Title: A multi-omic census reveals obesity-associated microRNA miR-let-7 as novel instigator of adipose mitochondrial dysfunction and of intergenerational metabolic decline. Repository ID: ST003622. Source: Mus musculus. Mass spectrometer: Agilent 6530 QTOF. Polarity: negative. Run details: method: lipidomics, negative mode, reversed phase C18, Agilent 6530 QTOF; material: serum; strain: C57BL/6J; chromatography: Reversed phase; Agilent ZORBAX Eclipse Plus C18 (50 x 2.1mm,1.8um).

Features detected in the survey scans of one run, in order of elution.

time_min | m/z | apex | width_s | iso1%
2.44 | 577.318 | 2.8e3 | 7 | -
2.44 | 663.231 | 2.0e3 | 10 | 31
2.44 | 851.419 | 1.9e3 | 5 | 52
2.44 | 687.412 | 1.9e3 | 6 | 63
2.44 | 1174.219 | 1.6e3 | 7 | 57
2.44 | 403.209 | 1.5e3 | 4 | -
2.44 | 433.208 | 1.5e3 | 5 | -
2.44 | 823.511 | 1.4e3 | 5 | 52
2.44 | 711.315 | 1.4e3 | 8 | 39
2.44 | 447.227 | 1.3e3 | 7 | -
2.44 | 594.351 | 1.2e3 | 7 | -
2.44 | 313.173 | 1.1e3 | 5 | -
2.44 | 202.032 | 1.1e3 | 4 | -
2.44 | 629.311 | 2.9e3 | 9 | -
2.44 | 741.510 | 2.6e3 | 6 | 56
2.44 | 468.307 | 2.5e3 | 9 | -
2.44 | 494.213 | 1.7e3 | 9 | 36
2.44 | 553.200 | 1.1e3 | 8 | -
2.44 | 806.440 | 1.1e3 | 5 | -
2.44 | 375.185 | 1.1e3 | 18 | -
2.45 | 321.206 | 2.2e3 | 12 | 31
2.45 | 601.279 | 1.9e3 | 10 | -
2.45 | 403.204 | 1.7e3 | 7 | -
2.45 | 475.211 | 1.6e3 | 20 | -
2.45 | 339.200 | 1.2e3 | 6 | -
2.46 | 391.261 | 2.5e3 | 8 | 32
2.46 | 739.218 | 2.0e3 | 8 | -
2.46 | 352.208 | 1.5e3 | 7 | -
2.46 | 155.002 | 1.4e3 | 8 | -
2.46 | 578.329 | 1.1e3 | 9 | -
2.47 | 311.175 | 2.6e3 | 13 | -
2.47 | 219.006 | 1.4e3 | 6 | -
2.47 | 630.316 | 1.2e3 | 7 | -
2.48 | 395.237 | 1.3e3 | 8 | -
2.48 | 323.221 | 1.3e3 | 4 | -
2.49 | 151.000 | 1.5e3 | 68 | -
2.49 | 283.035 | 1.4e3 | 11 | -
2.49 | 378.100 | 1.1e3 | 25 | -
2.49 | 464.313 | 1.1e3 | 7 | -
2.50 | 397.227 | 2.1e3 | 46 | -
2.51 | 655.421 | 2.7e3 | 6 | 41
2.53 | 225.002 | 1.8e3 | 4 | -
2.53 | 146.974 | 1.1e3 | 4 | -
2.54 | 709.017 | 1.1e3 | 5 | -
2.55 | 423.149 | 2.2e3 | 40 | -
2.55 | 347.151 | 1.1e3 | 26 | -
2.56 | 703.003 | 1.1e3 | 17 | -
2.57 | 216.936 | 1.6e3 | 15 | -
2.57 | 431.181 | 1.1e3 | 8 | -
2.58 | 545.015 | 2.6e3 | 19 | -
2.58 | 627.018 | 2.0e3 | 18 | -
2.58 | 233.030 | 1.7e3 | 15 | -
2.58 | 221.017 | 1.5e3 | 2 | -
2.60 | 253.035 | 1.2e3 | 4 | -
2.61 | 337.227 | 2.0e3 | 4 | -
2.64 | 277.211 | 3.1e3 | 6 | -
2.64 | 323.220 | 3.1e3 | 6 | 33
2.64 | 242.220 | 3.1e3 | 4 | -
2.64 | 138.021 | 1.5e3 | 21 | -
2.65 | 405.221 | 1.2e3 | 4 | -
2.65 | 709.021 | 1.1e3 | 13 | -
2.66 | 752.512 | 1.6e3 | 6 | 56
2.66 | 381.232 | 1.3e3 | 13 | -
2.68 | 422.143 | 1.7e3 | 15 | -
2.68 | 130.945 | 1.3e3 | 16 | -
2.68 | 101.935 | 1.3e3 | 15 | -
2.68 | 202.033 | 1.2e3 | 16 | -
2.68 | 448.177 | 1.1e3 | 16 | -
2.68 | 253.348 | 1.1e3 | 3 | -
2.68 | 373.013 | 1.2e3 | 16 | -
2.68 | 266.151 | 1.1e3 | 19 | -
2.69 | 671.267 | 2.1e3 | 5 | 37
2.69 | 219.004 | 1.2e3 | 11 | -
2.70 | 367.285 | 2.3e3 | 8 | 32
2.71 | 983.011 | 1.3e3 | 24 | -
2.71 | 500.175 | 1.2e3 | 13 | -
2.72 | 734.502 | 2.8e3 | 5 | 60
2.72 | 197.050 | 1.7e3 | 49 | -
2.72 | 234.977 | 1.2e3 | 25 | -
2.72 | 633.033 | 1.1e3 | 2 | -
2.72 | 203.028 | 1.1e3 | 6 | -
2.73 | 321.003 | 1.1e3 | 18 | -
2.73 | 305.216 | 2.2e3 | 56 | -
2.73 | 507.366 | 1.1e3 | 3 | -
2.74 | 778.529 | 1.9e3 | 5 | -
2.74 | 422.145 | 1.5e3 | 7 | -
2.74 | 523.362 | 1.3e3 | 3 | -
2.75 | 291.201 | 2.3e3 | 30 | -
2.75 | 335.036 | 1.2e3 | 22 | -
2.75 | 297.242 | 1.1e3 | 8 | -
2.76 | 325.186 | 1.3e3 | 40 | -
2.76 | 579.213 | 1.2e3 | 2 | -
2.77 | 909.468 | 1.9e3 | 6 | 55
2.77 | 765.234 | 1.6e3 | 9 | -
2.77 | 497.287 | 1.4e3 | 5 | -
2.77 | 541.220 | 1.3e3 | 5 | -
2.78 | 347.221 | 3.1e3 | 7 | -
2.78 | 429.226 | 2.0e3 | 5 | -
2.78 | 503.253 | 1.5e3 | 7 | -
2.78 | 900.525 | 1.4e3 | 8 | 65
